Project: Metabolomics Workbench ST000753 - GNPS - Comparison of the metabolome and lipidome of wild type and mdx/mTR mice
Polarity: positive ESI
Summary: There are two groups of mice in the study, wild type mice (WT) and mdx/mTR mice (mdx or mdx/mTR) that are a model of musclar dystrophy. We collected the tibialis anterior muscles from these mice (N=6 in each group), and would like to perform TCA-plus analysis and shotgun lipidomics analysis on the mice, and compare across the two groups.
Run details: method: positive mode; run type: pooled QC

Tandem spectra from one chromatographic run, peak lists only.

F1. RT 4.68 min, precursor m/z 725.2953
mz_values <- c(623.308, 624.310, 643.290, 684.237, 725.292)
intensity_values <- c(3, 5, 100, 11, 48)

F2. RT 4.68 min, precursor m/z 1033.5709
mz_values <- c(413.265, 643.291, 1033.569)
intensity_values <- c(39, 74, 100)

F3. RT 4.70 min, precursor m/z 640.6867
mz_values <- c(223.053, 279.115, 280.118, 336.181, 337.184, 454.126, 455.129, 509.184, 510.189, 511.192, 566.251, 567.254, 622.314, 623.315)
intensity_values <- c(4, 3, 4, 4, 4, 5, 7, 3, 17, 29, 8, 29, 6, 100)

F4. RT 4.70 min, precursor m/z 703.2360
mz_values <- c(223.063, 281.052, 341.017, 342.019, 355.070, 356.071, 371.102, 372.102, 429.086, 430.090, 445.118, 446.120, 643.291, 668.176)
intensity_values <- c(29, 29, 43, 41, 81, 100, 86, 96, 42, 86, 51, 91, 56, 44)

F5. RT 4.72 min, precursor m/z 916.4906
mz_values <- c(509.185, 565.244, 621.310, 638.336, 647.500)
intensity_values <- c(5, 9, 100, 54, 9)

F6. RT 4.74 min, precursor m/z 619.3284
mz_values <- c(215.146, 328.275, 337.150, 413.146, 509.174, 565.239, 602.389)
intensity_values <- c(21, 35, 53, 29, 22, 100, 24)

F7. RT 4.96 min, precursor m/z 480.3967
mz_values <- c(88.113, 89.116, 167.998, 174.147, 193.083, 289.298, 403.356, 417.348, 439.357, 445.366, 445.390, 462.403, 463.377, 480.401)
intensity_values <- c(17, 5, 5, 4, 3, 4, 3, 3, 10, 28, 9, 4, 24, 100)

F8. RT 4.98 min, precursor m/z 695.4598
mz_values <- c(579.537, 580.539, 635.307, 678.502)
intensity_values <- c(7, 100, 3, 4)

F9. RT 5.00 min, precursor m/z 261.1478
mz_values <- c(59.058, 98.973, 99.977, 140.002, 141.006, 141.031, 159.036, 201.021)
intensity_values <- c(22, 100, 82, 22, 39, 22, 53, 13)

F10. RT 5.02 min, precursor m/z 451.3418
mz_values <- c(59.064, 60.062, 102.127, 149.025, 173.076, 352.361, 391.308, 392.285, 409.369, 410.370, 419.384, 433.363, 433.412, 434.329)
intensity_values <- c(48, 15, 17, 14, 11, 10, 10, 15, 10, 100, 13, 16, 19, 26)

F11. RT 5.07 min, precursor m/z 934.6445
mz_values <- c(415.173, 471.233, 527.299, 563.227, 581.240, 619.285, 637.294, 675.351, 693.358, 731.419, 749.422, 805.488, 843.537, 934.640)
intensity_values <- c(3, 4, 8, 2, 3, 2, 7, 4, 11, 6, 16, 6, 3, 100)

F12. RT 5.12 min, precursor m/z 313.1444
mz_values <- c(91.056, 121.030, 149.023, 205.085, 296.219, 296.230)
intensity_values <- c(72, 4, 100, 37, 3, 3)

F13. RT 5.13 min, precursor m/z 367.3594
mz_values <- c(88.113, 89.117, 285.299, 322.312)
intensity_values <- c(100, 39, 4, 8)

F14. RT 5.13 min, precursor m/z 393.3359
mz_values <- c(71.086, 113.131, 114.136, 149.023, 150.026, 151.028, 167.034, 168.035, 169.038, 263.151, 279.151, 280.164, 281.164, 393.331)
intensity_values <- c(6, 3, 4, 99, 96, 64, 14, 18, 11, 3, 4, 15, 8, 100)

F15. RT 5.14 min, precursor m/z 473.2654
mz_values <- c(59.063, 195.058, 301.141, 413.267, 414.259, 415.268, 417.144, 417.161, 424.383, 438.402, 441.394, 455.426, 456.359, 473.265)
intensity_values <- c(12, 1, 8, 23, 5, 2, 2, 3, 5, 1, 1, 1, 4, 100)

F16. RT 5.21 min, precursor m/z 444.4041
mz_values <- c(95.083, 121.100, 139.110, 185.115, 203.126, 297.238, 297.262, 315.257, 377.335, 395.337, 409.361, 409.380, 427.377, 444.401)
intensity_values <- c(4, 6, 10, 71, 6, 15, 3, 10, 7, 9, 9, 7, 100, 37)

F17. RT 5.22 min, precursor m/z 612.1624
mz_values <- c(207.033, 223.062, 267.000, 281.051, 297.082, 299.060, 355.070, 371.097, 373.078, 595.135, 612.164)
intensity_values <- c(12, 28, 6, 100, 69, 10, 80, 5, 8, 30, 87)

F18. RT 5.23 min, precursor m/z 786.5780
mz_values <- c(184.072, 601.504, 645.486, 728.521, 786.584)
intensity_values <- c(14, 3, 13, 100, 66)

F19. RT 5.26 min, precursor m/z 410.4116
mz_values <- c(59.063, 131.118, 132.139, 149.022, 150.026, 151.024, 167.028, 375.354, 378.364, 393.260, 393.294, 393.366, 393.379, 410.412)
intensity_values <- c(27, 4, 18, 23, 16, 2, 1, 8, 2, 10, 33, 5, 7, 100)

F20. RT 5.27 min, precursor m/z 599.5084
mz_values <- c(57.073, 59.061, 59.066, 67.061, 203.172, 313.280, 321.241, 550.405, 597.562, 599.511)
intensity_values <- c(2, 1, 2, 1, 4, 13, 5, 1, 2, 100)

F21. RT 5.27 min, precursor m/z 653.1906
mz_values <- c(59.062, 119.087, 133.067, 585.163, 653.191)
intensity_values <- c(20, 32, 5, 11, 100)

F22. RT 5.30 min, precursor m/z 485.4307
mz_values <- c(59.063, 88.112, 247.249, 256.264, 390.368, 418.373, 418.384, 425.324, 436.384, 436.406, 450.435, 468.398, 468.432, 485.430)
intensity_values <- c(21, 1, 1, 2, 2, 3, 3, 3, 3, 2, 3, 4, 3, 100)

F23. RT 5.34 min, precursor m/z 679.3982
mz_values <- c(59.063, 184.074, 185.077, 621.347, 679.394)
intensity_values <- c(6, 32, 5, 5, 100)

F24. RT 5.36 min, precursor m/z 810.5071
mz_values <- c(385.275, 625.515, 669.489, 810.510)
intensity_values <- c(8, 10, 100, 92)

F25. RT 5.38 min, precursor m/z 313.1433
mz_values <- c(91.055, 119.084, 149.022, 170.082, 205.085, 239.065, 296.177, 313.140)
intensity_values <- c(75, 4, 100, 6, 50, 13, 6, 93)

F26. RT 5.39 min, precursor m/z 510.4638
mz_values <- c(59.062, 452.401, 457.445, 461.384, 469.334, 469.353, 469.372, 492.350, 492.408, 493.377, 493.412, 493.453, 493.476, 510.459)
intensity_values <- c(18, 10, 4, 2, 25, 7, 16, 8, 3, 2, 6, 6, 7, 100)

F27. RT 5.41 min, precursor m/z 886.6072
mz_values <- c(184.072, 701.543, 828.554)
intensity_values <- c(7, 17, 100)

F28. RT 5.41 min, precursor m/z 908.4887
mz_values <- c(207.990, 477.167, 503.181, 520.202, 667.448, 723.536, 779.581, 803.396, 826.515, 832.589, 848.450, 850.486, 850.527, 850.561)
intensity_values <- c(7, 22, 5, 8, 9, 45, 5, 11, 5, 14, 100, 4, 21, 20)

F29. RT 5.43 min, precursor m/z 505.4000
mz_values <- c(59.062, 149.022, 417.021, 470.374, 487.443, 496.863, 505.400)
intensity_values <- c(22, 1, 2, 9, 3, 4, 100)

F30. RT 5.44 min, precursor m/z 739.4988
mz_values <- c(184.072, 550.491, 556.429, 556.470, 556.485, 556.511, 596.466, 598.496, 624.515, 678.515, 680.408, 680.443, 680.488, 739.500)
intensity_values <- c(6, 4, 8, 4, 3, 13, 8, 9, 6, 4, 7, 3, 9, 100)

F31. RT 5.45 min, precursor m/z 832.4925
mz_values <- c(184.072, 185.075, 385.271, 448.283, 647.503, 647.549, 649.503, 691.462, 691.486, 789.439, 832.488)
intensity_values <- c(23, 3, 2, 2, 33, 3, 9, 16, 8, 10, 100)

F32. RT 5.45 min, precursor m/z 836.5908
mz_values <- c(184.072, 651.532, 778.538, 836.583)
intensity_values <- c(10, 11, 100, 24)

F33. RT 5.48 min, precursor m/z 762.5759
mz_values <- c(184.073, 621.484, 704.523)
intensity_values <- c(17, 28, 100)

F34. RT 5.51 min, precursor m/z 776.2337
mz_values <- c(223.063, 266.999, 281.051, 297.085, 341.016, 355.070, 371.101, 429.088, 445.119, 503.108, 593.453, 717.441, 741.191, 776.234)
intensity_values <- c(5, 5, 13, 5, 12, 34, 37, 18, 21, 13, 7, 7, 17, 100)

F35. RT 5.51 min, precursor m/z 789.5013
mz_values <- c(184.074, 617.455, 646.470, 646.496, 647.498, 648.494, 730.431, 731.542, 741.447, 776.510, 777.526, 778.534, 779.545, 780.548)
intensity_values <- c(21, 10, 5, 11, 18, 100, 5, 33, 14, 6, 7, 93, 5, 5)

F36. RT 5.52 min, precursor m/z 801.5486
mz_values <- c(203.143, 219.175, 618.459, 728.465, 742.452, 784.528, 801.544)
intensity_values <- c(2, 74, 9, 3, 12, 22, 100)

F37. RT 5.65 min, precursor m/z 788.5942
mz_values <- c(184.074, 647.503, 730.538)
intensity_values <- c(14, 100, 90)

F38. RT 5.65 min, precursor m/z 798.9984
mz_values <- c(184.069, 387.287, 391.276, 476.321, 528.299, 613.498, 613.535, 647.490, 647.536)
intensity_values <- c(100, 47, 12, 39, 41, 59, 45, 92, 31)

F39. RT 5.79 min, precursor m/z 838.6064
mz_values <- c(651.534, 652.538, 653.541, 697.519, 780.554)
intensity_values <- c(13, 20, 100, 45, 18)

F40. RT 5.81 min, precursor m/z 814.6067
mz_values <- c(184.073, 386.276, 631.469, 671.504, 672.502, 673.510, 755.457, 756.553, 780.548)
intensity_values <- c(10, 3, 11, 8, 13, 100, 15, 63, 4)

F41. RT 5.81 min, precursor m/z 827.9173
mz_values <- c(184.072, 644.466, 686.522, 756.581, 768.453, 768.481, 769.475, 803.534, 805.560, 806.571, 807.573, 808.562, 808.600, 809.595)
intensity_values <- c(55, 10, 14, 12, 10, 9, 9, 8, 21, 80, 100, 16, 8, 18)

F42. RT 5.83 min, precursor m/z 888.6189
mz_values <- c(184.073, 627.527, 628.535, 830.566, 888.615)
intensity_values <- c(9, 3, 17, 100, 21)

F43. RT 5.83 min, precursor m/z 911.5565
mz_values <- c(283.018, 341.305, 628.555, 651.531, 725.543, 726.551, 780.562, 780.590, 793.559, 794.547, 829.557, 851.452, 851.475, 911.555)
intensity_values <- c(2, 3, 2, 49, 2, 13, 10, 2, 4, 3, 3, 3, 2, 100)

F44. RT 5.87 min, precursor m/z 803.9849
mz_values <- c(184.073, 219.175, 220.183, 620.471, 703.568, 744.468, 745.531, 779.554, 780.549, 781.569, 792.557, 801.987)
intensity_values <- c(100, 4, 3, 17, 4, 21, 3, 3, 3, 4, 3, 3)

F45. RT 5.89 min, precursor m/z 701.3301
mz_values <- c(184.073, 184.086)
intensity_values <- c(100, 23)

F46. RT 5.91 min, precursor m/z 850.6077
mz_values <- c(184.072, 651.533, 792.550, 832.584)
intensity_values <- c(10, 100, 59, 6)

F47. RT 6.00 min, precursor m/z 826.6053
mz_values <- c(184.072, 627.535, 643.470, 651.527, 671.501, 685.515, 767.462, 768.552)
intensity_values <- c(14, 19, 8, 4, 13, 70, 8, 100)

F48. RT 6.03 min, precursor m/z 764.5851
mz_values <- c(184.074, 337.275, 623.506, 706.542)
intensity_values <- c(7, 8, 100, 47)

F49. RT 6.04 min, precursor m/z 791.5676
mz_values <- c(184.074, 649.519, 650.525, 733.560)
intensity_values <- c(4, 8, 100, 18)

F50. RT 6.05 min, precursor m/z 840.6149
mz_values <- c(184.074, 653.550, 654.554, 655.558, 698.520, 699.532, 781.478, 782.571)
intensity_values <- c(12, 11, 17, 86, 4, 100, 3, 94)

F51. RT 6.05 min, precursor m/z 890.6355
mz_values <- c(184.074, 629.556, 630.557, 806.567, 807.576, 832.587, 890.622)
intensity_values <- c(9, 5, 38, 4, 30, 100, 47)

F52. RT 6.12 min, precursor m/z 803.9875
mz_values <- c(184.074, 185.072, 782.559, 782.585, 783.568, 784.611)
intensity_values <- c(61, 6, 31, 30, 100, 18)

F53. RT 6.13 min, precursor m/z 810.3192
mz_values <- c(184.074, 185.076, 186.078, 187.081)
intensity_values <- c(100, 44, 37, 9)

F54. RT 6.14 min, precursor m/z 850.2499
mz_values <- c(266.997, 281.050, 297.083, 341.019, 355.070, 371.103, 429.090, 445.121, 503.107, 519.142, 651.538, 665.549, 815.214, 850.251)
intensity_values <- c(3, 7, 3, 8, 30, 25, 11, 16, 4, 4, 4, 13, 12, 100)

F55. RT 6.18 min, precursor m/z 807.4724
mz_values <- c(86.098, 125.000, 184.072, 184.856, 184.961, 185.075, 496.340, 497.343, 804.996)
intensity_values <- c(5, 11, 100, 4, 6, 36, 3, 4, 20)

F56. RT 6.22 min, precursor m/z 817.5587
mz_values <- c(184.073, 185.075, 632.560, 645.484, 676.532, 758.564, 759.571, 769.477, 783.573, 784.572, 806.570, 807.577, 808.583, 809.577)
intensity_values <- c(39, 3, 5, 14, 28, 8, 82, 16, 10, 8, 100, 5, 4, 5)

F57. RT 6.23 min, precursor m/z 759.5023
mz_values <- c(125.001, 184.074, 185.077, 757.148)
intensity_values <- c(6, 100, 41, 12)

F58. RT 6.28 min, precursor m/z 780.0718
mz_values <- c(146.980, 184.073, 185.080, 575.497, 597.483, 623.503, 624.505, 638.519, 721.476, 721.563, 758.566, 759.573, 760.555, 760.581)
intensity_values <- c(4, 54, 6, 11, 22, 22, 18, 11, 23, 3, 57, 100, 9, 33)

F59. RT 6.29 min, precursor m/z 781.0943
mz_values <- c(146.982, 184.073, 575.499, 576.511, 597.485, 598.494, 624.503, 721.480, 722.487, 758.579, 759.563, 759.593, 760.440, 760.576)
intensity_values <- c(17, 74, 26, 15, 89, 22, 15, 100, 73, 26, 20, 15, 16, 17)

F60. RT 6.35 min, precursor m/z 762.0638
mz_values <- c(125.000, 184.073, 185.077, 186.078, 187.081, 621.485, 759.150)
intensity_values <- c(4, 100, 38, 32, 5, 4, 3)

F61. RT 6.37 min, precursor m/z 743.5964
mz_values <- c(184.074, 314.278, 600.507, 601.513, 602.515, 743.602)
intensity_values <- c(21, 4, 21, 18, 100, 63)

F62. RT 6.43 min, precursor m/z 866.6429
mz_values <- c(184.073, 725.548, 808.583)
intensity_values <- c(5, 100, 52)

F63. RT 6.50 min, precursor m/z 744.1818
mz_values <- c(601.517, 602.520, 603.527)
intensity_values <- c(11, 52, 100)

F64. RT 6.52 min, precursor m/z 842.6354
mz_values <- c(184.073, 659.499, 701.551, 783.489, 784.586)
intensity_values <- c(10, 4, 40, 5, 100)

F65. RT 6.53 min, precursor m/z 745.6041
mz_values <- c(184.071, 264.266, 547.527, 565.538, 576.506, 602.522, 603.523, 604.526, 727.591)
intensity_values <- c(6, 5, 12, 15, 4, 22, 20, 100, 45)

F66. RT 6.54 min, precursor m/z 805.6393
mz_values <- c(184.073, 185.077, 606.557, 622.476, 622.499, 650.518, 664.537, 746.459, 746.486, 746.558, 747.571, 784.591, 785.592, 805.634)
intensity_values <- c(30, 3, 2, 2, 2, 12, 21, 2, 1, 2, 25, 5, 2, 100)

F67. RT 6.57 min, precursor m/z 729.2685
mz_values <- c(184.073, 549.549, 586.685)
intensity_values <- c(100, 20, 10)

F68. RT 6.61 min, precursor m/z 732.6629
mz_values <- c(125.000, 184.073, 185.076, 714.598, 730.270)
intensity_values <- c(5, 100, 33, 10, 4)

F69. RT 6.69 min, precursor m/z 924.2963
mz_values <- c(223.064, 266.999, 281.051, 297.083, 341.018, 355.070, 371.101, 415.039, 429.088, 445.119, 503.107, 519.139, 651.147, 889.230)
intensity_values <- c(7, 10, 23, 9, 32, 100, 98, 4, 83, 64, 14, 13, 5, 64)

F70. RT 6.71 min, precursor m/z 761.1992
mz_values <- c(86.098, 125.000, 184.073, 185.076, 759.156)
intensity_values <- c(4, 8, 100, 19, 4)

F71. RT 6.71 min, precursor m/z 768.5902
mz_values <- c(184.073, 627.532, 768.582)
intensity_values <- c(17, 37, 100)

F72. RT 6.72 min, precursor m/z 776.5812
mz_values <- c(385.273, 386.276, 387.281, 390.276, 391.279, 392.282, 635.538)
intensity_values <- c(10, 18, 17, 7, 9, 4, 100)

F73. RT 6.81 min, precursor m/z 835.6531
mz_values <- c(86.098, 125.000, 184.073, 184.856, 184.961, 185.075, 524.370, 525.374, 832.938)
intensity_values <- c(4, 9, 100, 3, 6, 36, 4, 4, 26)

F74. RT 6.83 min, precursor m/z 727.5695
mz_values <- c(337.273, 338.277, 339.289, 340.293, 388.262, 389.263, 390.277, 391.278, 461.283, 462.301, 463.303, 585.521, 586.525, 709.536)
intensity_values <- c(64, 68, 61, 63, 32, 31, 33, 33, 5, 5, 5, 8, 100, 9)

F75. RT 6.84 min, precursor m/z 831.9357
mz_values <- c(184.073, 185.078, 367.187, 506.360, 649.500, 773.498, 773.597, 788.462, 810.605, 811.573, 811.599, 811.638, 812.584, 812.628)
intensity_values <- c(100, 6, 9, 6, 14, 9, 7, 10, 35, 8, 43, 13, 10, 10)

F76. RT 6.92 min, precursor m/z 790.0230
mz_values <- c(125.000, 184.073, 185.077, 186.078, 187.081, 605.555, 649.521)
intensity_values <- c(4, 100, 35, 28, 3, 8, 18)

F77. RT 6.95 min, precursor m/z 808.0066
mz_values <- c(184.073, 185.075, 625.511, 625.538, 652.537, 749.507, 749.561, 782.555, 786.597, 787.604, 788.605)
intensity_values <- c(100, 11, 8, 4, 21, 13, 5, 4, 12, 17, 9)

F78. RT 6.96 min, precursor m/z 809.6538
mz_values <- c(184.073, 185.077, 604.540, 625.517, 626.519, 750.512, 786.599)
intensity_values <- c(100, 7, 4, 4, 19, 26, 7)

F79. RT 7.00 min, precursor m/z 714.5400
mz_values <- c(185.084, 293.285, 313.283, 325.271, 337.274, 339.289, 376.263, 378.281, 390.279, 441.323, 551.506, 573.519, 696.512, 714.549)
intensity_values <- c(2, 1, 2, 5, 11, 8, 3, 7, 4, 12, 24, 8, 2, 100)

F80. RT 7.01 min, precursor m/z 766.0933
mz_values <- c(184.073, 378.283, 379.268, 387.292, 388.287, 389.303, 580.533, 581.545, 603.540, 624.494, 624.540, 625.517, 651.536, 723.503)
intensity_values <- c(8, 10, 5, 10, 24, 5, 5, 6, 10, 8, 13, 100, 6, 22)

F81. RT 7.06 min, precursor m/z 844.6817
mz_values <- c(184.073, 703.567, 786.602)
intensity_values <- c(10, 46, 100)

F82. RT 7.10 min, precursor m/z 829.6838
mz_values <- c(184.073, 624.502, 631.621, 645.491, 646.490, 688.528, 688.551, 769.474, 770.479, 786.493, 786.525, 811.670, 811.701, 829.676)
intensity_values <- c(18, 1, 1, 1, 11, 3, 2, 1, 14, 1, 2, 2, 1, 100)

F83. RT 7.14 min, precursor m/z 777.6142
mz_values <- c(294.316, 295.319, 307.299, 308.302, 385.274, 386.277, 392.293, 393.296, 508.282, 509.285, 635.538, 636.543, 759.551, 775.076)
intensity_values <- c(5, 4, 6, 5, 88, 100, 66, 54, 8, 11, 5, 64, 11, 4)

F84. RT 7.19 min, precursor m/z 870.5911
mz_values <- c(184.072, 729.581, 812.616)
intensity_values <- c(9, 15, 100)

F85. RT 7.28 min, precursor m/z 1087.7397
mz_values <- c(785.586, 957.675, 1069.731, 1087.740)
intensity_values <- c(4, 100, 22, 50)

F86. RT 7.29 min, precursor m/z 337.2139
mz_values <- c(59.063, 279.104, 337.214)
intensity_values <- c(100, 6, 66)

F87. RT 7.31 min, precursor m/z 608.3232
mz_values <- c(261.220, 280.121, 281.125, 311.260, 313.275, 335.257, 336.179, 337.181, 337.272, 339.284, 552.261, 573.486, 591.503, 608.323)
intensity_values <- c(2, 4, 3, 3, 12, 5, 2, 3, 2, 3, 2, 18, 7, 100)

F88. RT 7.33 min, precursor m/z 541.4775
mz_values <- c(285.238, 313.273, 523.468, 524.394, 524.470)
intensity_values <- c(25, 38, 100, 4, 10)

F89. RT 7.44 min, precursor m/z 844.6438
mz_values <- c(184.073, 197.080, 237.113, 507.341, 548.536, 566.558, 659.590, 703.560, 741.456, 784.519, 785.541, 786.598, 809.613, 827.615)
intensity_values <- c(12, 41, 4, 4, 9, 6, 26, 11, 5, 49, 26, 100, 18, 57)

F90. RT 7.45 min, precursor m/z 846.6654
mz_values <- c(184.073, 661.611, 705.581, 788.616)
intensity_values <- c(9, 3, 89, 100)

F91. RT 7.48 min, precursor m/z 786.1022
mz_values <- c(184.073, 602.526, 605.548, 644.564, 725.529, 726.503, 726.527, 727.515, 767.647, 768.639, 786.099)
intensity_values <- c(100, 6, 6, 6, 3, 6, 4, 5, 3, 4, 3)
